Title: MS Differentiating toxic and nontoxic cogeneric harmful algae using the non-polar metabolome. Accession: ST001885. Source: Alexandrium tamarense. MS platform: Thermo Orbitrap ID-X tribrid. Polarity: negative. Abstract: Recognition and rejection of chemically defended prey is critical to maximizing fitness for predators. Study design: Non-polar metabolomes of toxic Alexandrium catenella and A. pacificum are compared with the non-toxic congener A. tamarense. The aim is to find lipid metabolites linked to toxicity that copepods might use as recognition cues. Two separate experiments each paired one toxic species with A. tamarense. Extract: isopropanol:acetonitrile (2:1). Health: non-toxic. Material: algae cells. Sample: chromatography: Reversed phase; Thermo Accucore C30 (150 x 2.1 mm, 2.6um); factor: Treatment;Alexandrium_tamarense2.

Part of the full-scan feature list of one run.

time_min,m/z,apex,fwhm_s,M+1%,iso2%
4.27,843.561,1.5e5,6,-,-
4.27,700.462,1.5e5,5,-,-
4.28,633.582,6.8e5,7,41,-
4.28,697.460,5.9e5,5,55,32
4.28,674.468,4.4e5,6,-,-
4.28,1043.561,2.6e5,3,56,-
4.28,911.520,2.6e5,3,58,-
4.28,1397.975,2.2e5,6,79,-
4.28,819.484,2.0e5,3,39,-
4.28,764.685,1.6e5,9,-,-
4.28,1321.943,1.5e5,5,74,-
4.29,627.484,3.5e5,4,-,-
4.29,1251.943,2.0e5,3,64,-
4.29,949.620,1.5e5,4,69,-
4.29,565.556,6.6e5,6,43,-
4.29,665.609,2.9e5,8,-,-
4.29,1121.334,2.6e5,3,46,-
4.29,1065.636,2.4e5,4,57,-
4.29,1287.733,2.3e5,5,78,-
4.29,1057.533,1.7e5,6,87,-
4.30,227.181,1.9e5,6,-,-
4.30,600.499,1.8e5,2,-,-
4.30,383.353,1.6e5,9,-,-
4.30,760.522,1.5e5,5,-,-
4.30,806.542,1.4e5,4,-,-
4.31,1333.000,4.4e5,3,92,44
4.31,1423.054,4.0e5,3,120,27
4.31,1041.545,3.1e5,6,59,-
4.31,927.636,2.8e5,6,55,-
4.31,677.499,2.6e5,5,39,-
4.31,793.693,1.7e5,3,60,-
4.31,1191.918,1.6e5,3,78,-
4.31,708.623,1.5e5,4,-,-
4.32,1342.026,6.1e5,3,75,48
4.32,467.448,4.8e5,9,32,-
4.32,197.808,3.2e5,4,-,-
4.32,195.811,3.1e5,3,-,-
4.32,1272.017,2.5e5,3,110,-
4.32,173.435,2.4e5,5,-,-
4.32,722.639,1.9e5,25,-,-
4.32,690.648,1.4e5,7,-,-
4.32,1624.163,1.4e5,3,-,-
4.32,666.613,1.4e5,8,-,-
4.33,830.592,4.4e5,6,55,-
4.33,823.558,3.2e5,5,76,-
4.33,806.484,2.6e5,3,46,-
4.33,717.640,1.6e5,10,54,-
4.33,199.805,1.4e5,4,-,-
4.34,530.431,5.5e5,5,-,-
4.34,735.651,4.1e5,14,-,-
4.34,719.620,2.8e5,30,-,-
4.34,761.666,2.6e5,11,-,-
4.34,1419.996,2.6e5,3,122,-
4.34,714.508,2.0e5,5,-,-
4.34,636.476,1.4e5,4,-,-
4.35,481.463,6.5e5,5,37,-
4.35,702.531,4.8e5,3,39,-
4.35,600.499,3.9e5,3,-,-
4.35,689.645,3.3e5,6,-,-
4.35,1241.933,3.0e5,3,102,61
4.35,691.661,2.9e5,11,-,-
4.35,521.470,2.8e5,6,52,-
4.35,172.830,2.5e5,3,-,-
4.35,714.494,1.9e5,7,-,-
4.35,853.563,1.9e5,4,-,-
4.35,273.187,1.8e5,8,-,-
4.35,507.479,1.7e5,7,-,-
4.35,951.636,1.6e5,5,89,-
4.35,1009.555,1.6e5,6,81,-
4.35,168.836,1.5e5,4,-,-
4.35,764.649,1.4e5,31,-,-
4.36,675.568,6.2e5,5,58,-
4.36,749.473,3.9e5,4,54,-
4.36,170.833,3.5e5,3,-,-
4.36,933.539,2.5e5,5,40,-
4.36,703.515,1.7e5,4,-,-
4.37,483.454,2.0e5,4,-,-
4.37,1498.005,1.6e5,4,99,65
4.38,743.532,6.3e5,6,54,-
4.38,255.233,2.6e5,5,-,-
4.38,774.495,2.4e5,4,61,-
4.38,869.500,1.9e5,5,61,-
4.39,614.500,1.8e5,4,48,-
4.40,705.531,3.0e5,5,40,-
4.40,1566.967,1.5e5,7,-,-
4.40,479.448,4.5e5,21,51,-
4.40,1260.017,2.6e5,4,60,-
4.41,627.477,5.9e5,2,-,-
4.41,1027.566,2.5e5,5,74,-
4.41,713.492,2.3e5,5,-,-
4.42,721.503,4.7e5,4,35,-
4.42,1099.664,3.8e5,4,61,-
4.42,367.264,3.1e5,6,36,-
4.42,728.547,3.0e5,4,56,-
4.42,746.488,2.9e5,6,-,-
4.42,1043.561,1.8e5,3,87,-
4.43,660.501,7.9e5,8,44,11
4.43,772.522,4.7e5,4,38,-
4.43,857.522,4.4e5,6,51,-
4.43,1119.937,3.9e5,6,36,-
4.43,1355.000,2.0e5,4,121,-
4.43,1139.033,1.9e5,6,76,-
4.43,997.518,1.9e5,3,89,-
4.43,1068.955,1.4e5,6,-,-
4.44,535.474,6.3e5,6,-,-
4.44,642.490,2.4e5,8,-,-
4.45,986.522,5.7e5,7,28,-
4.45,1185.994,5.1e5,6,83,32
4.45,552.465,5.0e5,4,26,-
4.45,915.545,3.3e5,5,69,-
4.45,537.490,3.1e5,14,47,-
4.45,607.458,3.0e5,4,-,-
4.45,636.277,2.5e5,2,-,-
4.45,775.682,2.3e5,13,-,-
4.45,1141.971,1.9e5,3,80,-
4.45,762.670,1.7e5,6,-,-
4.45,609.546,1.5e5,15,-,-
4.45,1184.997,1.5e5,6,-,-
4.46,747.492,1.9e5,3,-,-
4.47,688.425,2.5e5,2,-,-
4.47,1286.032,1.6e5,6,100,-
4.47,684.542,1.4e5,7,-,-
4.48,985.519,9.1e5,6,-,-
4.48,1337.026,7.0e5,3,111,25
4.48,1118.934,5.5e5,6,-,-
4.48,1213.985,4.8e5,3,72,-
4.48,1125.680,4.3e5,4,43,-
4.48,677.547,3.5e5,6,47,-
4.48,841.522,2.8e5,5,55,-
4.48,837.529,2.7e5,3,-,-
4.48,689.547,2.5e5,4,-,-
4.48,689.511,2.4e5,6,53,-
4.48,901.549,2.4e5,6,53,-
4.48,679.588,2.3e5,9,-,-
4.48,750.634,1.9e5,5,-,-
4.48,957.524,1.8e5,4,-,-
4.48,835.703,1.7e5,6,72,-
4.48,630.487,1.6e5,3,-,-
4.48,706.436,1.5e5,3,-,-
4.48,905.746,1.4e5,8,-,-
4.48,947.554,1.4e5,4,-,-
4.49,928.834,5.2e5,4,61,-
4.49,735.651,5.1e5,10,58,-
4.49,733.635,3.3e5,9,-,-
4.49,1001.550,3.2e5,3,87,-
4.49,903.636,3.1e5,4,48,-
4.49,485.274,2.7e5,2,-,-
4.49,731.522,2.2e5,4,-,-
4.49,659.505,2.2e5,8,-,-
4.49,807.672,1.9e5,7,50,-
4.49,821.688,1.9e5,5,-,-
4.49,849.719,1.6e5,6,67,-
4.49,821.724,1.5e5,6,-,-
4.49,820.712,1.5e5,8,-,-
4.49,933.539,1.5e5,4,-,-
4.50,703.563,6.2e5,3,54,17
4.50,505.351,3.8e5,3,-,-
4.50,683.489,3.4e5,3,45,-
4.50,777.661,3.1e5,10,45,-
4.50,963.586,3.0e5,3,62,-
4.50,719.656,3.0e5,15,-,-
4.50,649.577,3.0e5,8,-,-
4.50,791.677,2.5e5,15,55,-
4.50,690.551,1.9e5,4,-,-
4.50,721.671,1.7e5,6,56,-
4.50,765.662,1.5e5,10,-,-
4.51,647.444,7.6e5,4,48,31
4.51,691.563,4.3e5,4,55,43
4.51,749.666,2.7e5,9,68,-
4.51,339.326,1.8e5,3,-,-
4.51,819.709,1.8e5,19,-,-
4.51,579.572,1.7e5,3,-,-
4.52,739.515,8.1e5,3,33,-
4.52,293.176,3.8e5,28,21,-
4.52,173.435,3.0e5,9,-,-
4.52,635.561,3.0e5,12,-,-
4.52,771.451,2.9e5,3,-,-
4.52,763.646,2.4e5,8,42,-
4.52,751.646,2.2e5,7,-,-
4.52,779.677,2.1e5,9,-,-
4.52,1254.968,2.0e5,2,97,-
4.52,565.520,2.0e5,16,-,-
4.52,159.975,1.9e5,11,-,-
4.52,776.686,1.9e5,3,-,-
4.52,745.574,1.8e5,4,-,-
4.52,581.515,1.8e5,9,-,-
4.52,1067.633,1.7e5,3,-,-
4.52,734.639,1.6e5,11,-,-
4.52,833.724,1.6e5,9,-,-
4.52,737.630,1.4e5,9,-,-
4.52,865.714,1.4e5,9,-,-
4.52,824.545,1.4e5,4,-,-
4.52,631.458,7.6e5,4,42,-
4.52,763.682,3.6e5,9,48,-
4.52,679.432,2.4e5,4,-,-
4.52,1243.934,2.2e5,4,112,-
4.52,815.514,1.6e5,5,-,-
4.52,819.672,1.5e5,21,-,-
4.53,691.624,5.4e5,30,-,-
4.53,940.614,4.4e5,6,-,-
4.53,674.468,3.1e5,6,-,-
4.53,449.166,2.5e5,4,-,-
4.53,717.579,2.2e5,4,50,-
4.53,739.563,2.0e5,4,62,-
4.53,709.505,1.8e5,4,-,-
4.53,805.693,1.5e5,15,-,-
4.53,805.656,1.4e5,10,-,-
4.54,704.547,8.1e5,5,42,11
4.54,1485.102,3.0e5,4,104,61
4.54,659.598,2.0e5,7,-,-
4.54,689.609,1.7e5,12,-,-
4.54,639.483,1.5e5,6,-,-
4.54,425.364,1.4e5,4,-,-
4.55,1269.950,7.9e5,5,95,40
4.55,875.553,6.4e5,5,52,13
4.55,840.582,4.7e5,6,43,14
4.55,1385.071,3.1e5,6,121,57
4.55,1297.943,2.9e5,6,85,45
4.55,1099.273,2.8e5,4,101,89
4.55,841.656,2.0e5,7,65,-
4.55,829.563,1.6e5,6,-,-
4.55,863.662,1.5e5,4,71,-
4.55,521.470,1.4e5,6,-,-
4.55,862.597,1.4e5,5,-,-
4.56,953.651,4.4e5,4,68,26
4.56,495.479,3.9e5,6,50,-
4.56,577.556,3.0e5,7,52,-
4.57,941.617,2.0e5,7,-,-
4.57,703.513,1.7e5,12,48,-
4.58,555.441,5.7e5,7,49,-
4.58,788.545,3.2e5,5,44,45
4.58,551.506,2.3e5,13,49,-
4.58,1323.942,1.5e5,6,86,-
4.58,1602.173,1.4e5,3,-,-
4.59,549.490,6.1e5,11,-,-
4.59,566.478,3.7e5,4,52,-
4.59,1501.138,1.5e5,3,125,-
4.59,723.651,1.4e5,14,-,-
4.60,763.514,8.4e5,5,42,28
4.60,576.499,4.4e5,5,38,-
4.60,681.542,3.4e5,5,39,-
4.60,780.599,3.4e5,4,37,-
4.60,692.628,2.6e5,21,-,-
4.60,1502.087,1.7e5,3,79,-
4.60,737.666,1.7e5,9,65,-
4.60,816.540,1.4e5,3,44,-
4.60,965.492,1.4e5,4,97,-
4.61,774.573,4.6e5,5,44,-
4.61,683.489,3.1e5,4,-,-
4.61,612.476,3.0e5,4,46,31
4.61,698.490,1.4e5,4,-,-
4.62,887.520,2.6e5,4,57,-
4.62,736.483,1.9e5,4,-,-
4.62,705.531,1.8e5,6,61,-
4.62,909.517,1.4e5,4,46,-
4.63,690.492,3.5e5,4,59,-
4.63,550.494,2.5e5,8,-,-
4.63,981.524,1.9e5,4,60,-
4.63,830.564,1.5e5,4,-,-
4.64,707.558,6.6e5,8,48,14
4.64,742.563,6.0e5,4,57,18
4.64,509.459,5.5e5,25,38,-
4.64,783.521,5.3e5,4,58,-
4.64,798.610,4.4e5,5,59,-
4.64,879.578,2.7e5,4,66,-
4.64,842.556,2.6e5,4,66,-
4.64,824.553,8.9e5,4,56,17
4.64,727.496,7.8e5,5,40,13
4.64,647.598,4.0e5,27,47,-
4.64,844.571,3.1e5,4,53,-
4.64,726.500,2.1e5,4,-,-
4.64,345.104,1.8e5,10,-,-
4.64,823.550,1.4e5,4,-,-
4.65,703.496,7.2e5,4,53,12
4.65,901.566,2.3e5,3,51,-
4.65,827.528,2.2e5,4,80,-
4.65,774.529,1.7e5,4,54,-
4.65,702.500,1.6e5,5,-,-
4.66,644.493,7.1e5,6,44,-
4.66,802.531,3.9e5,4,-,-
4.66,749.492,3.5e5,5,53,31
4.66,873.498,3.1e5,3,63,-
4.66,1135.349,1.9e5,4,-,-
4.66,734.519,1.6e5,3,56,-
4.67,702.508,4.2e5,6,-,-
4.67,780.509,3.0e5,4,42,-
4.68,1259.748,2.0e5,4,62,-
4.68,689.584,1.9e5,4,-,-
4.69,677.515,3.1e5,4,36,-
4.69,656.502,1.4e5,4,-,-
4.70,1252.044,7.8e5,4,82,38
4.70,674.517,6.2e5,5,41,21
4.70,844.595,3.0e5,4,-,-
4.70,760.504,2.3e5,6,56,-
4.70,1242.016,1.7e5,2,59,-
4.70,784.496,1.4e5,4,-,-
4.71,1039.566,3.4e5,4,87,22
4.71,1074.621,3.3e5,6,60,19
4.71,1214.026,3.0e5,3,99,53
4.71,951.513,2.6e5,4,84,-
4.71,754.563,2.6e5,5,58,-
4.71,843.672,2.5e5,8,51,-
4.71,603.511,2.4e5,3,-,-
4.71,1110.965,2.3e5,3,53,-
4.71,673.520,1.9e5,4,-,-
4.71,747.687,1.5e5,19,-,-
4.71,703.527,1.5e5,4,-,-
4.71,1168.952,1.5e5,3,-,-
4.71,743.532,1.5e5,5,-,-
4.72,733.574,6.3e5,4,48,17
4.72,566.478,3.5e5,4,-,-
4.72,497.433,1.9e5,4,-,-
4.72,1123.879,1.6e5,3,-,-
4.72,745.538,1.4e5,3,-,-
4.73,1097.880,5.7e5,3,46,-
4.73,704.547,4.1e5,4,47,-
4.73,669.436,3.3e5,4,46,-
4.73,937.611,2.1e5,4,61,-
4.73,507.443,2.1e5,5,-,-
4.73,716.564,2.1e5,5,66,-
4.73,673.614,1.8e5,4,48,-
4.74,1365.057,1.6e5,3,81,-
4.75,829.521,2.2e5,5,54,-
4.75,959.913,2.0e5,4,54,-
4.78,487.441,9.6e5,6,28,34
4.78,699.476,8.3e5,6,42,45
4.78,611.446,8.1e5,6,35,-
4.78,924.657,6.5e5,5,61,23
4.78,563.504,4.0e5,12,35,-
4.78,565.456,3.8e5,6,26,-
4.78,867.545,3.1e5,6,53,-
4.78,823.482,2.7e5,6,51,-
4.78,1085.945,2.0e5,4,-,-
4.78,789.529,1.8e5,4,44,-
4.78,173.436,1.6e5,17,-,-
4.79,752.515,8.1e5,6,-,-
4.79,633.473,6.0e5,5,40,-
4.79,654.531,5.4e5,6,32,-
4.79,855.537,4.6e5,5,37,-
4.79,745.468,4.2e5,5,34,-
4.79,686.477,3.1e5,5,52,31
4.79,1086.948,2.8e5,3,30,-
4.79,1007.612,2.5e5,7,56,-
4.79,514.460,2.1e5,7,-,-
4.79,1374.012,1.8e5,3,66,-
4.80,917.544,5.6e5,5,68,21
4.80,1124.661,4.9e5,4,56,-
4.80,627.464,3.9e5,4,30,-
4.80,523.474,3.7e5,8,-,-
4.80,589.556,2.9e5,6,39,-
4.80,963.626,2.7e5,6,62,-
4.80,567.510,2.0e5,5,35,-
4.80,967.508,1.7e5,4,71,-
4.80,1325.974,1.7e5,5,88,-
4.80,1249.942,1.6e5,6,71,-
4.80,620.570,1.5e5,6,-,-
4.81,835.538,4.6e5,5,60,16
4.81,853.620,2.3e5,5,52,-
4.81,830.592,2.3e5,6,41,-
4.82,684.524,3.9e5,9,50,-
4.82,979.667,3.2e5,4,87,-
4.82,769.547,2.4e5,7,41,-
4.83,663.629,9.1e5,5,44,11
4.83,975.956,8.4e5,4,61,21
4.83,649.614,7.2e5,10,45,12
4.83,493.464,5.4e5,7,33,-
4.83,705.640,4.8e5,13,50,-
4.83,693.640,4.7e5,6,58,-
4.83,893.544,3.5e5,4,66,18
4.83,1111.961,3.2e5,3,62,-
4.83,513.457,2.5e5,4,-,-
4.83,733.672,2.3e5,10,58,-
4.83,797.521,1.4e5,4,-,-
4.83,1131.603,1.4e5,4,86,-
4.83,1188.995,1.4e5,3,-,-
4.84,581.457,5.5e5,6,58,-
4.84,679.624,5.2e5,11,42,14
4.84,842.555,4.8e5,4,46,-
4.84,593.587,3.5e5,7,40,-
4.84,779.547,2.9e5,4,47,-
4.84,1001.971,2.7e5,3,58,-
4.84,1275.958,2.4e5,4,58,-
4.84,1027.566,2.3e5,6,67,-
4.84,844.571,2.0e5,4,48,-
4.84,1067.647,1.6e5,3,72,-
4.84,998.514,1.5e5,4,66,-
4.85,549.490,5.8e5,5,46,-
4.85,791.652,5.3e5,5,42,21
4.85,649.460,2.5e5,4,55,40
4.85,637.461,2.4e5,5,40,-
4.85,841.656,1.9e5,8,66,-
4.85,745.672,1.5e5,8,-,-
4.86,771.484,4.1e5,6,48,-
4.86,655.515,2.2e5,5,37,-
4.87,857.522,6.4e5,5,65,27
4.87,677.515,5.8e5,4,49,-
4.87,845.688,3.0e5,4,59,-
4.87,773.467,1.7e5,6,55,-
4.87,895.646,1.5e5,4,80,-
4.87,903.582,8.7e5,4,60,17
